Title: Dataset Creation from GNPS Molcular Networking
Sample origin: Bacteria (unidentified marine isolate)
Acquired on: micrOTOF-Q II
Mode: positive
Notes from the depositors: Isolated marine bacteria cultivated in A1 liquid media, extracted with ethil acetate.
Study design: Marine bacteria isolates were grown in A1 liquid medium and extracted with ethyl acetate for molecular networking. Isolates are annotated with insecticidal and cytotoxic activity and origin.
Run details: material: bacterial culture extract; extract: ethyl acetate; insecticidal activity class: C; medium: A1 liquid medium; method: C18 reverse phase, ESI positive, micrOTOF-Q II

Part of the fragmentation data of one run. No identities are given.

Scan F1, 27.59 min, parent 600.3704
{"productMz": [103.050,105.068,106.072,121.061,271.153,272.153,297.235,329.180,375.216,376.218,377.218,479.277,480.280,583.353,600.377],
 "rel": [6,87,6,5,41,5,9,4,100,23,4,28,10,3,3]}

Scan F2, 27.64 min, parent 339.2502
{"productMz": [97.077,105.070,106.988,111.109,117.067,123.107,127.093,140.152,277.156,297.249,303.273,305.115,307.259,319.228,321.279,322.286,325.223,337.255,339.252],
 "rel": [1,1,1,1,1,1,1,1,1,1,2,1,1,1,3,1,1,2,100]}

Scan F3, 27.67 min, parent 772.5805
{"productMz": [99.074,103.034,115.077,157.117,255.217,274.205,291.216,292.090,294.142,299.727,325.211,331.241,339.251,341.379,349.263,391.289,425.319,426.164,455.280,457.289,458.323,459.304,509.199,517.111,542.384,600.413,655.495,715.959,746.167,754.497,755.544,756.557,758.571,760.761,765.802,772.584],
 "rel": [5,6,4,7,5,5,7,4,5,4,4,6,7,4,4,5,4,4,6,9,8,9,4,4,4,5,4,4,4,9,17,12,4,4,5,100]}

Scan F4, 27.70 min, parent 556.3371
{"productMz": [105.069,106.076,107.072,121.063,281.082,299.088,300.097,331.186,332.195,423.307,435.262,539.416,554.393,554.567,556.331],
 "rel": [100,5,4,5,5,8,4,48,10,9,5,4,3,4,9]}

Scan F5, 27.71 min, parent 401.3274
{"productMz": [91.050,95.079,96.082,105.066,107.082,111.082,113.097,121.097,125.094,129.041,259.212,272.077,277.215,278.220,279.207,295.225,296.226,297.235,346.329,347.283,348.302,365.304,366.310,367.313,399.313],
 "rel": [6,10,5,3,6,5,4,7,6,3,4,3,100,12,5,78,22,6,4,5,3,68,25,6,18]}

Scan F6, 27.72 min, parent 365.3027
{"productMz": [95.005,105.076,106.995,108.043,124.129,139.083,277.208,281.145,284.858,284.982,293.743,295.028,295.220,306.225,312.770,313.295,314.194,315.986,319.118,323.111,323.209,323.336,327.234,328.277,332.160,347.271,349.209,362.385,363.289,365.308],
 "rel": [8,15,4,95,15,18,22,18,8,4,8,11,100,20,11,11,15,8,12,22,11,15,11,13,15,47,16,12,99,41]}

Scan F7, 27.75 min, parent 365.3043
{"productMz": [91.035,95.082,101.109,103.043,105.064,132.038,143.084,210.834,251.011,277.211,278.124,278.254,283.260,295.230,295.779,296.230,308.160,312.286,320.277,321.213,347.084,351.031,363.290,363.399],
 "rel": [26,32,36,31,22,21,20,25,24,22,12,22,30,100,14,20,22,27,24,27,22,10,53,42]}

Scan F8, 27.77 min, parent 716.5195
{"productMz": [103.037,104.039,131.068,309.192,339.245,371.218,374.303,383.226,397.255,398.274,471.285,517.285,518.287,519.300,697.452,699.518,713.585,714.498,716.514],
 "rel": [10,2,2,2,3,1,2,2,1,1,2,45,8,3,2,3,2,3,100]}

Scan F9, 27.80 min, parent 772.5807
{"productMz": [115.072,117.087,157.116,158.122,160.071,290.717,291.227,292.216,292.708,309.203,317.127,331.245,339.230,349.260,351.256,353.241,374.312,389.290,407.295,423.308,424.311,429.058,459.288,501.358,639.488,655.367,677.491,678.470,755.539,756.553,757.544,765.833,772.574],
 "rel": [7,3,2,2,2,2,3,3,2,2,2,4,2,3,2,2,4,2,4,50,10,2,3,2,2,2,2,2,12,9,3,6,100]}

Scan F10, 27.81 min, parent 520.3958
{"productMz": [93.060,97.059,101.097,103.058,107.046,115.074,117.090,175.147,262.196,270.075,288.099,291.210,292.222,294.211,300.095,311.366,330.142,331.135,339.248,340.234,344.086,349.257,350.278,367.284,368.275,374.129,404.129,405.143,407.309,429.303,465.334,503.311,503.456,517.326,518.298,518.481],
 "rel": [17,13,17,11,12,25,100,18,15,49,42,76,13,12,12,14,11,13,41,13,25,32,18,11,11,11,14,18,46,12,20,22,13,15,34,14]}

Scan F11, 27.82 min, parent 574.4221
{"productMz": [101.058,107.050,115.068,116.051,121.071,131.063,227.192,272.102,291.228,293.157,305.247,311.224,315.173,315.282,317.254,331.243,333.224,335.254,355.204,356.202,369.077,399.238,403.225,404.237,413.289,423.301,441.310,481.341,482.369,499.360,529.375,556.457,557.401,558.409,571.332,572.372],
 "rel": [100,28,20,18,15,19,21,18,85,20,20,24,21,14,18,20,16,64,21,30,14,16,65,19,49,21,18,25,16,25,50,17,58,38,46,48]}

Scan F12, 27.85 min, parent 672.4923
{"productMz": [103.035,279.143,385.199,423.307,424.326,427.255,455.254,473.259,474.253,475.267,670.586,672.490],
 "rel": [19,3,3,9,3,5,3,86,16,4,3,100]}

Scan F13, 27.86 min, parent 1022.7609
{"productMz": [105.094,115.073,117.093,130.040,291.207,338.161,349.260,372.838,385.156,392.330,394.233,407.298,409.942,419.297,423.297,424.307,437.306,442.271,448.265,480.345,505.229,523.373,543.381,581.436,582.431,640.475,673.849,684.435,709.509,925.607,948.260,962.049,1005.704,1006.726,1007.740,1022.756],
 "rel": [2,4,7,2,2,2,2,1,2,1,1,3,1,2,2,1,2,2,1,1,2,3,1,2,1,1,1,1,1,1,1,2,6,2,1,100]}

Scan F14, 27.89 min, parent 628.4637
{"productMz": [103.034,154.082,309.210,341.185,371.225,385.215,411.226,411.350,429.234,430.239,431.244,610.471,611.434,625.453,625.545,626.529,628.459],
 "rel": [22,4,3,4,3,3,5,7,100,26,4,3,4,3,5,8,67]}

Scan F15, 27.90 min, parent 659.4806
{"productMz": [95.071,105.070,117.085,121.065,149.102,277.222,279.154,283.157,291.232,297.193,309.193,317.247,331.258,335.259,339.244,349.209,355.247,357.228,379.313,407.301,423.311,442.320,443.260,459.280,460.282,461.285,465.342,511.361,569.409,570.410,641.475,642.491,645.445,646.459,656.471,657.379],
 "rel": [8,11,16,14,8,11,9,15,29,13,8,12,9,27,20,11,9,10,8,10,10,8,26,97,16,10,7,14,100,10,39,28,52,12,17,7]}

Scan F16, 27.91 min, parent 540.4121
{"productMz": [101.051,102.060,103.037,133.086,270.036,284.158,291.218,292.054,292.226,295.173,297.159,298.373,323.178,327.199,341.186,342.181,342.293,352.112,359.310,388.203,396.098,406.289,421.354,424.338,426.118,435.319,457.346,465.332,490.337,497.347,498.360,523.385,524.435,537.575,538.344,538.587],
 "rel": [5,6,29,5,5,6,10,39,4,11,9,6,5,6,64,18,6,5,6,5,6,4,5,5,18,5,5,7,4,5,4,5,4,26,9,100]}

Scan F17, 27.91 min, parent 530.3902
{"productMz": [101.053,119.082,127.032,131.122,135.094,146.066,167.062,283.202,291.228,292.227,293.189,305.249,311.181,312.188,312.302,313.279,327.204,329.208,331.266,343.214,349.301,359.204,360.196,361.208,379.202,437.313,465.023,485.348,486.357,493.297,510.406,512.369,513.376,514.375,527.435,528.349],
 "rel": [29,34,10,11,12,12,10,11,89,11,11,21,58,34,13,14,17,14,48,10,11,100,30,19,12,19,13,82,38,30,15,15,25,13,16,34]}

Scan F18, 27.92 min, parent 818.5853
{"productMz": [105.069,115.074,117.087,256.228,263.131,265.068,299.256,305.002,305.186,311.298,336.168,341.231,365.094,374.302,377.289,411.239,423.313,424.318,430.915,446.077,479.273,492.171,493.397,548.343,573.347,581.399,595.346,606.521,631.563,632.417,699.400,790.563,801.614,802.560,803.563,804.496],
 "rel": [60,17,18,32,17,18,21,18,21,22,18,21,18,18,17,17,100,38,25,17,21,17,17,20,19,20,22,20,32,28,20,20,22,21,27,34]}

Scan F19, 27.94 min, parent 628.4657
{"productMz": [103.037,104.039,297.179,309.186,323.169,383.228,411.225,411.358,412.363,429.232,430.234,431.248,609.451,610.464,611.428,628.462],
 "rel": [22,3,4,4,6,10,6,6,6,100,20,4,10,6,4,75]}

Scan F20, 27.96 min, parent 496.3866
{"productMz": [96.039,100.080,103.045,119.083,130.037,130.152,133.079,134.080,135.041,270.237,279.160,292.272,297.160,298.147,299.163,302.145,315.308,341.193,379.289,396.181,397.279,410.275,413.345,415.323,431.342,441.330,443.337,456.323,462.359,463.340,479.368,480.375,481.396,493.338,494.311,494.583],
 "rel": [14,13,21,18,26,13,12,10,13,11,13,10,100,24,12,18,10,10,10,12,10,12,20,20,14,11,11,13,12,17,20,16,18,11,49,17]}

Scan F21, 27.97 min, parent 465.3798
{"productMz": [91.059,105.069,109.102,154.115,258.088,264.123,267.210,271.238,277.160,283.184,295.239,299.260,307.231,314.202,317.277,325.297,327.231,332.253,335.352,357.311,373.254,377.146,407.323,409.347,411.324,420.487,427.297,430.346,431.321,432.278,432.370,433.316,439.227,447.253,451.379,463.333],
 "rel": [16,38,26,18,17,19,16,14,14,19,12,13,14,15,16,13,15,13,13,15,19,16,14,14,17,14,26,12,13,13,13,24,16,20,15,100]}

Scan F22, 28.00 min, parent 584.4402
{"productMz": [103.037,104.043,133.086,279.145,283.171,323.174,339.202,341.180,367.195,385.208,386.210,387.209,582.423],
 "rel": [27,4,4,3,3,4,11,3,8,100,16,4,4]}

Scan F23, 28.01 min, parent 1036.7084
{"productMz": [101.057,102.062,117.083,319.164,328.178,334.233,360.208,382.215,397.338,411.376,423.315,428.323,429.266,439.280,455.332,459.275,465.322,474.296,479.291,480.335,496.325,519.293,521.360,523.294,535.251,539.266,543.337,552.402,554.407,563.272,579.412,625.999,631.417,637.374,665.436,902.638],
 "rel": [100,21,6,6,11,7,6,6,6,7,34,11,6,10,14,8,10,6,7,10,6,6,7,7,6,6,7,6,6,9,9,6,13,8,6,8]}

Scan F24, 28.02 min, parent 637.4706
{"productMz": [109.067,118.085,131.983,146.075,255.234,262.190,283.265,311.286,331.217,349.261,354.257,363.271,365.203,369.247,380.321,403.251,407.329,408.298,415.309,421.276,427.365,465.341,479.314,483.345,490.317,518.343,520.305,523.313,523.466,603.416,618.493,619.503,621.417,622.514,634.431,635.445],
 "rel": [35,43,31,34,30,30,57,43,71,54,38,30,50,59,40,62,37,50,35,54,40,39,31,66,30,34,43,63,30,32,47,49,61,49,95,100]}

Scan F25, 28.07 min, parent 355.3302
{"productMz": [99.087,100.074,105.072,109.006,109.090,110.139,113.028,264.982,268.272,270.033,273.180,275.111,277.207,281.210,282.277,283.149,293.943,298.205,299.146,301.224,303.271,305.291,307.269,309.295,310.310,312.221,317.217,320.222,321.225,336.197,337.176,337.333,338.217,339.320,349.884,353.234],
 "rel": [8,100,15,13,15,17,14,9,15,29,12,16,11,11,41,11,7,14,12,23,15,8,12,14,20,10,12,10,19,14,23,13,8,13,8,28]}

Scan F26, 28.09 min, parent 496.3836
{"productMz": [103.038,104.042,130.041,133.087,279.144,297.154,298.161,397.305,480.472,494.348],
 "rel": [26,3,5,3,13,100,6,4,6,9]}

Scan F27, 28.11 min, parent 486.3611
{"productMz": [89.034,105.067,106.058,109.111,119.078,121.059,121.114,133.089,143.052,271.160,273.184,285.171,287.238,291.226,292.222,299.253,305.241,306.243,315.183,316.190,329.195,332.251,335.258,336.250,365.271,397.345,411.319,441.325,445.277,447.269,449.332,451.333,466.443,468.366,469.348,484.337],
 "rel": [5,11,6,6,7,8,6,9,6,6,9,7,10,23,6,7,40,7,100,15,20,6,14,5,7,5,6,28,8,6,6,10,12,8,36,17]}

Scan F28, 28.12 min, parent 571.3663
{"productMz": [91.053,105.065,119.084,121.068,133.086,135.077,269.175,275.187,279.162,287.234,289.241,291.232,292.235,311.186,315.183,317.241,331.259,332.253,333.241,335.256,337.200,355.209,356.216,371.230,372.232,431.268,481.351,482.352,487.299,488.297,499.372,553.423,557.407,558.405,569.359,571.374],
 "rel": [7,6,14,9,12,12,38,7,9,8,8,74,8,6,8,16,18,5,5,80,28,100,6,69,10,6,56,6,29,8,7,14,97,6,7,21]}

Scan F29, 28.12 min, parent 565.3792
{"productMz": [95.079,135.056,139.104,255.237,258.050,270.035,277.200,282.257,289.098,298.328,299.236,303.154,308.290,310.315,311.221,314.291,315.261,354.305,357.143,364.353,371.249,398.188,428.302,430.248,431.121,459.442,468.292,485.224,492.951,506.254,529.367,550.413,562.394,562.582,563.402,565.378],
 "rel": [2,1,2,2,2,2,2,2,2,2,2,1,1,3,2,2,1,2,3,2,2,3,1,2,2,2,2,2,1,1,2,1,3,2,15,100]}

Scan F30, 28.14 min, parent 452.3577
{"productMz": [89.062,100.089,103.038,105.068,106.075,107.964,114.094,121.078,125.090,131.069,133.086,253.128,270.020,272.266,275.147,297.188,307.262,330.187,342.257,364.207,369.150,374.313,383.252,386.291,388.340,389.345,390.947,391.319,401.276,415.303,417.291,419.302,419.449,421.263,435.358,450.332],
 "rel": [6,5,100,8,5,8,5,11,6,14,11,21,5,5,4,5,4,5,5,4,6,5,5,5,4,4,6,10,10,4,7,5,4,5,13,14]}

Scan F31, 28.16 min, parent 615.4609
{"productMz": [117.092,121.066,131.070,133.085,149.099,270.187,273.230,283.199,291.227,292.238,305.249,313.201,315.293,331.269,335.257,349.259,369.235,371.220,386.260,399.244,407.297,415.248,416.258,417.267,439.344,478.279,479.304,480.317,485.346,491.350,525.369,581.275,597.458,598.449,601.439,613.337],
 "rel": [25,8,10,9,9,8,12,7,61,9,9,19,11,9,14,24,8,17,9,35,15,100,24,10,8,17,9,8,7,8,39,8,32,20,48,18]}

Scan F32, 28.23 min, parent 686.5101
{"productMz": [103.057,105.072,109.068,255.236,256.241,271.036,283.254,307.738,311.300,325.227,347.232,349.247,387.303,399.295,415.303,416.300,420.224,427.751,463.278,464.272,479.278,495.394,498.358,567.321,652.431,668.517,669.480,669.675,670.500,671.468,672.475,678.370,683.560,684.078,684.546,686.507],
 "rel": [4,9,4,46,5,4,5,4,4,5,4,4,5,4,18,4,4,4,9,5,4,4,5,4,5,6,46,4,15,12,5,5,6,4,11,100]}

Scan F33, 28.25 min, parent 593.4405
{"productMz": [96.039,105.066,110.053,117.086,118.085,121.112,158.963,263.216,265.084,279.196,291.207,321.971,325.226,326.174,353.317,358.150,359.735,377.248,389.250,407.288,408.291,415.304,428.343,450.305,457.280,459.351,466.314,481.273,523.366,544.376,549.373,561.411,573.297,576.428,579.488,591.435],
 "rel": [28,58,32,86,27,32,41,27,40,42,50,27,32,30,30,33,31,29,52,100,42,47,32,52,37,35,30,99,35,40,30,42,31,28,34,99]}

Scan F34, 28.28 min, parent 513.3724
{"productMz": [107.975,109.111,111.070,112.089,119.083,123.077,135.104,269.233,270.051,270.317,291.213,293.217,309.211,311.207,329.250,361.241,364.233,376.221,378.315,379.102,384.342,396.252,416.323,459.328,468.344,471.243,473.332,493.392,494.324,494.445,495.379,496.347,509.372,510.554,511.320,511.560],
 "rel": [6,7,7,6,7,6,6,6,5,10,10,6,6,6,5,7,6,5,5,6,7,6,9,6,5,6,7,6,15,7,18,9,6,73,13,100]}

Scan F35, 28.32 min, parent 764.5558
{"productMz": [109.105,277.177,283.176,291.225,314.734,317.250,333.244,335.266,357.132,361.268,365.180,401.271,423.297,424.319,425.248,428.302,439.336,441.322,471.337,487.307,555.373,571.328,577.508,579.534,613.433,631.441,671.476,678.491,731.461,747.506,748.526,750.496,761.486,761.875,762.574,764.549],
 "rel": [3,4,3,9,3,3,4,5,3,3,4,3,8,5,3,3,3,4,3,4,5,3,4,5,19,4,4,6,4,10,12,3,3,4,9,100]}

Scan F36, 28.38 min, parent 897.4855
{"productMz": [284.925,287.162,315.135,317.124,323.217,373.338,381.249,397.166,397.273,421.303,423.312,450.880,453.202,457.289,459.252,470.276,479.342,484.279,498.279,499.205,507.367,508.292,516.270,524.377,525.320,537.332,568.517,569.447,571.337,590.328,601.271,618.243,627.388,671.105,689.308,764.536],
 "rel": [36,28,25,28,27,28,32,25,37,27,100,31,28,25,31,41,35,28,32,25,29,34,37,25,25,32,26,30,27,27,31,33,28,25,30,61]}

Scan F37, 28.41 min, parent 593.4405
{"productMz": [109.086,117.091,119.082,123.069,144.033,262.184,270.715,281.182,291.211,292.230,315.226,320.252,325.207,339.243,349.258,351.251,360.259,377.293,395.302,407.297,411.347,412.366,415.271,419.254,433.300,465.333,466.340,508.318,523.375,524.366,545.366,580.419,582.416,583.997,590.677,591.345],
 "rel": [15,100,15,15,15,18,28,20,81,18,16,14,13,17,68,14,17,14,13,83,13,14,15,16,26,15,20,18,31,16,19,15,14,17,16,38]}

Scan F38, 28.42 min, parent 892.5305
{"productMz": [101.060,111.054,125.089,129.051,271.946,299.219,300.225,368.041,373.234,374.173,375.189,409.316,413.198,423.477,432.236,453.206,485.318,486.309,487.297,507.283,510.348,513.317,559.274,577.309,599.268,617.336,653.376,673.413,674.401,695.557,746.390,747.394,822.800,859.483,860.505,876.515],
 "rel": [22,30,17,26,17,100,24,16,30,39,35,19,26,17,20,29,64,65,31,25,16,23,41,17,25,22,23,32,18,19,20,18,16,53,17,18]}

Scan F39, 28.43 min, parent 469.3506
{"productMz": [98.984,105.070,109.064,110.038,121.081,251.006,255.148,283.233,291.229,292.164,293.183,295.161,298.176,298.362,315.193,327.196,355.155,364.285,376.300,397.318,399.337,415.295,416.339,417.362,428.295,431.332,433.331,435.290,436.213,436.339,437.325,451.353,452.361,453.323,466.535,467.298],
 "rel": [20,25,18,19,37,28,23,28,24,25,18,19,19,20,17,25,24,28,26,22,36,23,18,37,22,19,58,22,40,22,18,57,18,28,30,100]}

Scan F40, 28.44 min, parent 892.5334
{"productMz": [101.057,111.038,253.150,299.223,300.237,301.224,311.249,339.292,355.201,358.276,373.183,374.197,375.195,423.348,431.235,432.227,451.368,453.211,455.348,467.262,485.327,486.313,487.330,488.320,507.302,520.435,557.155,559.263,561.307,598.537,618.332,619.305,639.314,672.394,673.401,859.518],
 "rel": [16,16,15,100,38,25,12,18,12,12,13,25,12,12,25,25,12,20,14,23,25,14,23,16,12,13,12,22,25,13,16,20,14,29,25,12]}
